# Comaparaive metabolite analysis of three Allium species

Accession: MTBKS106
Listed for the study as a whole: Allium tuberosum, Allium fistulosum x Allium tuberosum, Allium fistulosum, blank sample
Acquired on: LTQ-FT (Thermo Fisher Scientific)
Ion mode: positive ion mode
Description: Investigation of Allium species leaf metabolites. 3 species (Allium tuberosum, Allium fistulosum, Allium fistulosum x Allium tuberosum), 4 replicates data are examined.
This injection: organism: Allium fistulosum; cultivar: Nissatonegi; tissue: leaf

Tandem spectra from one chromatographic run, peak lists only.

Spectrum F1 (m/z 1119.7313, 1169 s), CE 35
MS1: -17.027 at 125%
1055.1772 ... 59
943.6605 ... 98
903.4431 ... 59
796.4762 ... 49
593.2491 ... 100

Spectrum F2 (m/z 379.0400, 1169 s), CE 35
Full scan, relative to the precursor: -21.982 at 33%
310.9664 ... 100
310.0063 ... 34

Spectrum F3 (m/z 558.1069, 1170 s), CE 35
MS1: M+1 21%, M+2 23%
483.0027 ... 8
471.4626 ... 8
468.0149 ... 100
462.1819 ... 8
450.2072 ... 4
429.0750 ... 43
393.0934 ... 7
339.0356 ... 35
325.9630 ... 3
209.0365 ... 4

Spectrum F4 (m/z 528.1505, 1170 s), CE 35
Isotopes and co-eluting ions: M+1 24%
510.1530 ... 2
380.0082 ... 100
348.1131 ... 42
251.1580 ... 10
219.1885 ... 4

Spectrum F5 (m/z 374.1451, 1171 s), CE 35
358.1577 ... 44
356.7974 ... 70
355.9182 ... 74
344.0779 ... 41
332.9634 ... 12
327.8949 ... 35
326.1645 ... 18
314.0155 ... 11
195.0743 ... 100
164.0446 ... 10

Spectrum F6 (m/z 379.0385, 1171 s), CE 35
310.9763 ... 100
309.9798 ... 33

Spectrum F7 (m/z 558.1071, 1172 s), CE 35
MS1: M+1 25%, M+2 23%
482.9305 ... 7
471.5529 ... 9
468.0300 ... 100
462.1631 ... 8
450.0844 ... 5
429.0043 ... 49
393.1614 ... 7
339.0418 ... 37
321.1174 ... 3
209.0608 ... 4

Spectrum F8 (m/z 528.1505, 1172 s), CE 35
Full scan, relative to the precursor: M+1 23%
510.2291 ... 2
380.0049 ... 100
348.1004 ... 49
251.1278 ... 9
219.1056 ... 4

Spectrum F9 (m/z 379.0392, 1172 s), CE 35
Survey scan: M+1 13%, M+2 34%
311.0040 ... 100
310.0072 ... 31

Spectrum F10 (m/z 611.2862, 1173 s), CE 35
578.2806 ... 30
450.3103 ... 20
449.2254 ... 99
448.2299 ... 45
437.1907 ... 14
399.2842 ... 15
398.2940 ... 100
397.2806 ... 46
366.2440 ... 11
195.1118 ... 13

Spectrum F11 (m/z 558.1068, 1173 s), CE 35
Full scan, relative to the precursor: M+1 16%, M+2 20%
546.6000 ... 4
483.0084 ... 8
471.4586 ... 7
468.0625 ... 100
462.3686 ... 11
450.0963 ... 5
428.9994 ... 41
393.1201 ... 8
339.0046 ... 35
209.0543 ... 3

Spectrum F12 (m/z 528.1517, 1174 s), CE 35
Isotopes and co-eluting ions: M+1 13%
509.9121 ... 4
380.0489 ... 100
348.1440 ... 55
251.1260 ... 10
219.1242 ... 4

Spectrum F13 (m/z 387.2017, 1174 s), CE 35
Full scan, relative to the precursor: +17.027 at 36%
371.8723 ... 100
370.8371 ... 14
368.7912 ... 81
355.9630 ... 42
353.9884 ... 68
352.9292 ... 7
350.9241 ... 79
339.9177 ... 11
338.9763 ... 9
225.0616 ... 7

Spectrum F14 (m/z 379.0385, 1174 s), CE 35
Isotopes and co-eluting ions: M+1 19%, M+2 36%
310.9342 ... 100
309.9134 ... 30

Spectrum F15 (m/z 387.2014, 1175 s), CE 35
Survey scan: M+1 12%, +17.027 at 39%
371.7994 ... 100
368.8807 ... 55
368.2129 ... 10
355.9223 ... 33
355.0971 ... 6
353.8926 ... 69
350.9608 ... 63
339.9547 ... 10
338.9348 ... 11
207.0605 ... 9

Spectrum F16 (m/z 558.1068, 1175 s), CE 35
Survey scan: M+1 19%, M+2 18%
546.8524 ... 5
503.1954 ... 4
482.9648 ... 7
468.0255 ... 100
462.1744 ... 14
450.0719 ... 3
428.9580 ... 41
393.1420 ... 8
339.1042 ... 37
209.0597 ... 3

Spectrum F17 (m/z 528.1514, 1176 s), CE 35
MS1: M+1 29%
510.0746 ... 3
397.7338 ... 2
380.0110 ... 100
348.0941 ... 53
251.0977 ... 11
219.1189 ... 4

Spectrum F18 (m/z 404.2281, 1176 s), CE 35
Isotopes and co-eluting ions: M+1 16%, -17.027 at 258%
396.2520 ... 39
389.8075 ... 42
388.9326 ... 64
386.4122 ... 100
380.3215 ... 39
365.6697 ... 56
364.2893 ... 41
359.8190 ... 44
358.3652 ... 51
355.8187 ... 65

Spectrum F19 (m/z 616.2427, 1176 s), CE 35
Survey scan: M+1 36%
526.1797 ... 100

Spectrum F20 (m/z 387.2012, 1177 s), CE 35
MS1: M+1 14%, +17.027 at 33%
372.9383 ... 4
371.8522 ... 100
368.7972 ... 65
355.8951 ... 37
354.0211 ... 64
350.9745 ... 61
340.0237 ... 11
338.9439 ... 12
225.1395 ... 17
207.2024 ... 21

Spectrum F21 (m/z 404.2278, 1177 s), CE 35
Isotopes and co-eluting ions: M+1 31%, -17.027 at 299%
390.3376 ... 37
389.0135 ... 29
387.9847 ... 77
386.7230 ... 100
383.9452 ... 32
368.9180 ... 52
352.1830 ... 35
313.9511 ... 43
296.8695 ... 30
246.0344 ... 35

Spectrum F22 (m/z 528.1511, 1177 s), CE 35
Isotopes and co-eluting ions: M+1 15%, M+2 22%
509.9713 ... 5
379.9886 ... 100
348.0824 ... 50
251.0855 ... 11
219.1676 ... 4

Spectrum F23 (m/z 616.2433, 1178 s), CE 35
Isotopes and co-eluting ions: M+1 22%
526.2114 ... 100

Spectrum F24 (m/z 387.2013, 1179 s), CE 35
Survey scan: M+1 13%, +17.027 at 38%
371.8789 ... 100
370.9852 ... 18
368.7792 ... 72
355.9553 ... 43
355.2247 ... 9
354.0271 ... 73
350.8989 ... 74
339.9444 ... 13
338.9884 ... 10
207.1518 ... 11

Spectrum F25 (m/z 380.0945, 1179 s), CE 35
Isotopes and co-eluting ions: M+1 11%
311.9756 ... 50
305.0239 ... 8
251.0563 ... 100
233.9304 ... 3
188.0298 ... 6
177.1025 ... 2

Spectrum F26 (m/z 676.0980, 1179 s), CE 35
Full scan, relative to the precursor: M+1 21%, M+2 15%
397.0606 ... 9
348.1144 ... 100
330.1662 ... 2
307.0578 ... 5
273.0480 ... 2
219.0434 ... 10

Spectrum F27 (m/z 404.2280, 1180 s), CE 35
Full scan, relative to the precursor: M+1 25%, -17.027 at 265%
389.1425 ... 40
386.9285 ... 48
385.9686 ... 100
383.9968 ... 39
375.8721 ... 57
372.3163 ... 72
362.7303 ... 28
330.0255 ... 39
301.3415 ... 32
245.9739 ... 52

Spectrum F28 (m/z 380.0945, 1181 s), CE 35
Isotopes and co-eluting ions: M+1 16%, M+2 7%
312.0425 ... 13
305.0706 ... 9
251.0305 ... 100
234.1520 ... 2
188.0800 ... 5

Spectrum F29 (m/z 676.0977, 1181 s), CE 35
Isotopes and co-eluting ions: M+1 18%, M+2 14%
397.0806 ... 10
396.4765 ... 2
348.0676 ... 100
330.0995 ... 2
307.1349 ... 5
219.1397 ... 10
202.0864 ... 3

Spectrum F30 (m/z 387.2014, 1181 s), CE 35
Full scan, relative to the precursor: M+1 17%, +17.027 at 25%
371.8944 ... 100
371.1224 ... 17
368.8651 ... 66
367.8582 ... 4
355.8184 ... 46
353.9660 ... 59
353.2003 ... 11
350.9768 ... 63
339.9881 ... 9
339.0552 ... 11
